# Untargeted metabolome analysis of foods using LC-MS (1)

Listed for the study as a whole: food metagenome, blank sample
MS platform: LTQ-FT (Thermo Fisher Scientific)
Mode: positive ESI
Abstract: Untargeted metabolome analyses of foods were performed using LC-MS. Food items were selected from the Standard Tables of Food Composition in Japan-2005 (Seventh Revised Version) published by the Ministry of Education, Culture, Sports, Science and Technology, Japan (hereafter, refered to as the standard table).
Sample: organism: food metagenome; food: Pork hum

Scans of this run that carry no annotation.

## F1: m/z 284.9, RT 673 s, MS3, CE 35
164.9 = 12
266.9 = 100

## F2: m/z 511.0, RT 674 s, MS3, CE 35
271.3 = 8
391.1 = 45
413.1 = 22
493.0 = 100
494.1 = 3

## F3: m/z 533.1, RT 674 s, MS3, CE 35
413.1 = 3
515.1 = 100

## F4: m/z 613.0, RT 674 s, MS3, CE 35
493.1 = 13
515.1 = 7
572.9 = 8
595.0 = 100
604.2 = 4

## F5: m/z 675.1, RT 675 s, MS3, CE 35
639.2 = 15
657.1 = 100
658.2 = 4

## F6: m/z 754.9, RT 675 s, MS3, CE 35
524.5 = 2
635.2 = 9
639.1 = 10
657.1 = 26
725.8 = 2
727.5 = 3
730.6 = 6
736.6 = 100
738.1 = 11
745.8 = 29

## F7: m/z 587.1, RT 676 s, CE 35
519.2 = 100
541.1 = 3

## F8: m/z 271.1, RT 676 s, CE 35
198.0 = 17
200.0 = 8
210.1 = 2
227.1 = 11
253.1 = 100
254.1 = 30

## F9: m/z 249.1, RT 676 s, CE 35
111.9 = 100
160.0 = 12
177.3 = 4
178.1 = 14
231.4 = 11
232.1 = 76

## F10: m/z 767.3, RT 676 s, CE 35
519.3 = 100
669.0 = 3

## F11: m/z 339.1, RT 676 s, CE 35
271.1 = 100

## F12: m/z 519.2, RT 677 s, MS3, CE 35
253.1 = 6
254.0 = 2
271.0 = 100
293.3 = 2
448.3 = 2
501.3 = 4
502.2 = 2

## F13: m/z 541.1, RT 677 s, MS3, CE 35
213.4 = 2
215.8 = 6
254.1 = 4
271.2 = 71
293.2 = 4
309.2 = 5
345.2 = 10
351.4 = 6
408.9 = 7
457.1 = 2
472.7 = 31
495.0 = 45
511.0 = 5
512.2 = 81
524.1 = 100

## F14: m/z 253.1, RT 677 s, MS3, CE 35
145.0 = 21
146.0 = 100
152.0 = 25
171.0 = 24
172.0 = 41
173.1 = 6
180.0 = 20
183.0 = 6
192.1 = 29
196.1 = 37
207.1 = 52
208.0 = 24
209.1 = 44
210.1 = 15
224.3 = 24
225.1 = 49
235.0 = 15
236.1 = 64

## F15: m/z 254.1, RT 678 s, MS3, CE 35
192.0 = 3
210.1 = 82
236.1 = 100

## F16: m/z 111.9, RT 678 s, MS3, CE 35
94.8 = 100

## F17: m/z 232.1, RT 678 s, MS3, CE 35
131.9 = 3
159.9 = 100

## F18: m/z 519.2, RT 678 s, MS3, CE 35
253.2 = 8
254.2 = 4
271.2 = 100
293.3 = 2
501.4 = 4

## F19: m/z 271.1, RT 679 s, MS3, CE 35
144.9 = 2
198.1 = 12
200.1 = 7
207.1 = 2
210.2 = 2
227.1 = 12
253.1 = 100
254.1 = 32

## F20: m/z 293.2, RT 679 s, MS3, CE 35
145.0 = 5
222.2 = 3
258.3 = 4
264.0 = 100
276.3 = 9

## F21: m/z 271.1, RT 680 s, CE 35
198.1 = 16
200.1 = 6
209.1 = 2
225.0 = 4
227.1 = 12
253.1 = 100
254.1 = 31

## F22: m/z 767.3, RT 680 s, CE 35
519.3 = 100
630.8 = 2
640.6 = 3
698.7 = 5
720.8 = 4

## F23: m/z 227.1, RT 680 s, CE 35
110.0 = 6
137.9 = 7
156.1 = 6
158.9 = 29
180.0 = 10
181.0 = 3
209.1 = 31
210.0 = 100

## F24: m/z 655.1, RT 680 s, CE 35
519.2 = 100
526.6 = 2
528.7 = 7
587.0 = 54
608.9 = 36

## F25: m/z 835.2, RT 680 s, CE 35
519.2 = 19
698.8 = 3
706.6 = 2
708.8 = 9
717.0 = 2
719.1 = 18
766.7 = 47
767.4 = 40
776.7 = 3
777.3 = 6
788.7 = 10
789.4 = 100
799.0 = 20
800.6 = 2
818.1 = 4
835.3 = 3

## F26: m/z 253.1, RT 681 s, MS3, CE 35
145.1 = 13
145.9 = 100
151.9 = 33
154.2 = 5
171.0 = 20
172.1 = 58
173.0 = 10
180.1 = 42
192.0 = 7
196.1 = 21
207.0 = 39
208.1 = 23
209.1 = 63
210.1 = 9
224.1 = 16
225.1 = 45
235.2 = 23
236.1 = 64

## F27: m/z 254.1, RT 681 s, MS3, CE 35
155.2 = 2
210.1 = 69
236.0 = 100

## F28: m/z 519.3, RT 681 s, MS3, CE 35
253.2 = 9
254.2 = 4
271.1 = 100
448.1 = 2
501.2 = 6

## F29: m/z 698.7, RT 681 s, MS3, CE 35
562.5 = 4
563.1 = 3
570.6 = 46
573.0 = 4
580.9 = 13
582.6 = 28
630.7 = 100

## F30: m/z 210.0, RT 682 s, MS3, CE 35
110.0 = 25
137.9 = 6
164.1 = 55
192.0 = 100

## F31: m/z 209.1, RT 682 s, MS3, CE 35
110.0 = 7
152.0 = 3
153.9 = 7
180.0 = 100
181.1 = 24
192.0 = 18

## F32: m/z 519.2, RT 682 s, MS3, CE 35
253.0 = 5
254.1 = 3
271.1 = 100
382.6 = 3
390.7 = 2
392.9 = 15
401.0 = 5
402.8 = 11
450.8 = 8
501.3 = 5
502.4 = 3

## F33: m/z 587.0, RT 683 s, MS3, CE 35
216.9 = 2
344.9 = 4
352.6 = 3
353.3 = 2
390.8 = 3
392.8 = 4
410.6 = 2
450.8 = 14
455.0 = 3
458.8 = 6
460.8 = 58
468.7 = 5
470.8 = 14
518.6 = 100
519.3 = 93
528.7 = 4
541.3 = 3

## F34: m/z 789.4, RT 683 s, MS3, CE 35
541.7 = 100
672.9 = 47
673.9 = 81
720.6 = 14

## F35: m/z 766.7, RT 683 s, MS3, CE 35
350.9 = 5
519.0 = 63
522.8 = 10
524.8 = 7
566.1 = 4
630.7 = 13
632.5 = 15
638.8 = 35
639.9 = 45
640.6 = 42
646.6 = 13
648.6 = 14
650.5 = 4
682.5 = 40
698.5 = 100
706.4 = 11
708.7 = 31
721.0 = 3

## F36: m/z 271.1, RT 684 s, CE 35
198.0 = 17
200.1 = 8
224.9 = 3
227.0 = 10
253.1 = 100
254.1 = 30

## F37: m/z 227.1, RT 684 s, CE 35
109.9 = 6
137.9 = 8
156.0 = 7
158.9 = 12
180.1 = 11
209.1 = 36
210.1 = 100

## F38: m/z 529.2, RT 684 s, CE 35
205.0 = 4
347.2 = 17
367.2 = 100
368.2 = 4
392.8 = 9
400.7 = 7
402.9 = 23
410.8 = 8
412.9 = 6
460.9 = 15
492.9 = 4

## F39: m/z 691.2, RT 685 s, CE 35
347.1 = 9
367.4 = 24
509.3 = 42
510.4 = 4
529.3 = 100
530.3 = 9
554.6 = 2
562.8 = 7
564.7 = 34
571.0 = 2
572.7 = 16
573.8 = 4
574.7 = 16
622.6 = 41
633.0 = 2
644.7 = 4
652.7 = 6
654.7 = 4

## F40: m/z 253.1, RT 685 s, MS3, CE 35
144.8 = 9
146.0 = 100
151.9 = 43
171.0 = 16
172.1 = 45
180.0 = 30
182.1 = 10
192.1 = 10
195.9 = 21
207.1 = 53
208.1 = 27
209.1 = 68
210.1 = 31
224.0 = 13
225.1 = 75
226.0 = 7
235.1 = 37
236.1 = 76

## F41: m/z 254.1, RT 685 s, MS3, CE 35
183.0 = 6
192.0 = 3
210.0 = 95
236.0 = 100

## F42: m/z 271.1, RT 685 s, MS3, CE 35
198.0 = 17
200.1 = 6
210.1 = 7
226.9 = 8
253.1 = 100
254.1 = 33

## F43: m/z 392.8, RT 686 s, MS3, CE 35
206.9 = 5
208.9 = 5
216.8 = 28
219.0 = 10
256.9 = 38
264.8 = 29
266.8 = 100
274.6 = 25
277.0 = 15
324.7 = 96

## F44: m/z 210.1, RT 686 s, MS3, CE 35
110.0 = 28
137.9 = 10
164.0 = 70
192.0 = 100

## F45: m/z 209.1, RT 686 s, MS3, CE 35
110.0 = 4
151.9 = 4
153.9 = 5
164.1 = 5
180.1 = 100
181.0 = 22
192.0 = 15

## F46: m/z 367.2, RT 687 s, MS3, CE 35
205.1 = 100
277.1 = 5

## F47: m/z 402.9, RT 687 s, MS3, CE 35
158.8 = 3
217.0 = 25
219.0 = 14
226.7 = 4
266.7 = 12
274.9 = 24
276.7 = 8
284.8 = 15
286.9 = 54
329.1 = 12
334.7 = 100
345.0 = 30

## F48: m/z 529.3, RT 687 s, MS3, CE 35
205.1 = 3
347.1 = 29
349.9 = 2
367.3 = 100
368.2 = 2

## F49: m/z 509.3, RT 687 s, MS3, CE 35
347.2 = 100
348.2 = 9
407.3 = 2

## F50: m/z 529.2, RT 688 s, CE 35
205.0 = 5
347.2 = 24
367.2 = 100
368.3 = 5
392.7 = 3
400.7 = 3
402.7 = 10
410.7 = 3
412.9 = 4
460.6 = 4

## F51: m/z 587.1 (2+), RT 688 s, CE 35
458.8 = 3
460.8 = 8
468.8 = 2
470.7 = 2
518.7 = 22
519.4 = 4
527.2 = 2
529.3 = 100
551.2 = 6

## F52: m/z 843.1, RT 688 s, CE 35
534.8 = 6
559.2 = 7
609.1 = 23
611.3 = 15
638.6 = 11
714.5 = 7
716.5 = 34
724.6 = 11
726.7 = 49
727.7 = 8
769.3 = 10
774.5 = 100
775.8 = 9
782.5 = 9
784.5 = 18
785.2 = 6
796.3 = 6
826.4 = 24

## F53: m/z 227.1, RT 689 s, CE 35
110.0 = 5
137.9 = 9
156.1 = 6
158.9 = 8
180.1 = 11
192.0 = 2
209.1 = 34
210.1 = 100

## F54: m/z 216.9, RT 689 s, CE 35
80.8 = 100
90.7 = 20
96.8 = 3
98.8 = 11
148.9 = 27
158.9 = 18
180.9 = 2

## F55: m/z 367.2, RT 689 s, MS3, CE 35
205.0 = 100
206.3 = 5
340.3 = 4

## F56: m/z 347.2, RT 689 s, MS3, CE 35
185.1 = 100
329.2 = 31

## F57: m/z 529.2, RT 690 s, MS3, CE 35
205.2 = 5
347.1 = 17
367.2 = 100

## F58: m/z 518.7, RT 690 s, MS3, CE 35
198.0 = 3
227.1 = 3
254.1 = 2
271.0 = 21
286.9 = 4
293.3 = 4
382.6 = 3
386.5 = 5
390.7 = 35
392.8 = 100
398.8 = 17
400.7 = 64
402.9 = 54
450.8 = 84
460.9 = 8

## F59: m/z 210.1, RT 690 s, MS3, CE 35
110.0 = 21
137.8 = 6
164.0 = 59
192.0 = 100

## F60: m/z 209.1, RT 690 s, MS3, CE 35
110.0 = 3
151.9 = 3
153.9 = 6
180.0 = 100
181.1 = 25
192.0 = 22

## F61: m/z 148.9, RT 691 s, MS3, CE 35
80.8 = 100

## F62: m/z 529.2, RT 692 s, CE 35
205.0 = 4
347.2 = 30
367.3 = 100
368.3 = 8
402.8 = 5
411.0 = 3
412.8 = 4
460.8 = 4

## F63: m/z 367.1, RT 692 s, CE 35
205.0 = 100
240.8 = 2

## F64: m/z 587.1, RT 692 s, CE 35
460.7 = 5
470.8 = 3
518.7 = 11
527.3 = 3
529.3 = 100
551.2 = 5

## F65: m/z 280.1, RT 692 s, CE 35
104.0 = 28
221.0 = 100

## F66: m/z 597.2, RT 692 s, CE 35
360.8 = 2
402.9 = 2
460.8 = 10
464.7 = 2
468.7 = 4
470.7 = 13
476.8 = 3
478.8 = 6
480.1 = 4
480.9 = 7
528.7 = 55
529.3 = 48
536.5 = 3
538.6 = 3
550.0 = 4
551.3 = 100

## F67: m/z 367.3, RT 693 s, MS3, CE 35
205.0 = 100
206.0 = 5

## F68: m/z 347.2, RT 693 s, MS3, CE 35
185.1 = 100
296.0 = 3

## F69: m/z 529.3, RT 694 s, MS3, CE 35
205.1 = 5
347.2 = 26
367.3 = 100

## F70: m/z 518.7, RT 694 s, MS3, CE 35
225.0 = 8
259.4 = 2
266.9 = 4
271.2 = 11
293.3 = 13
376.8 = 11
383.0 = 12
386.4 = 6
391.1 = 2
392.9 = 70
398.5 = 8
400.8 = 90
402.7 = 100
450.7 = 76
459.0 = 6

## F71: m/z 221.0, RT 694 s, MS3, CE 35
146.9 = 34
165.1 = 3
177.0 = 100

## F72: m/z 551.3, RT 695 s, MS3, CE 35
188.9 = 5
207.2 = 15
209.1 = 11
225.1 = 8
227.1 = 9
251.1 = 12
267.1 = 100
297.1 = 14
309.1 = 10
317.2 = 4
335.2 = 10
369.3 = 5
371.3 = 83
389.1 = 9
461.3 = 6
497.5 = 10
515.1 = 7
533.3 = 38

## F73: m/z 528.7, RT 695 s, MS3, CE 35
204.9 = 4
347.2 = 43
367.3 = 100
400.8 = 2
402.9 = 3
412.6 = 2
439.3 = 3

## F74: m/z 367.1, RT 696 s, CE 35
205.0 = 100
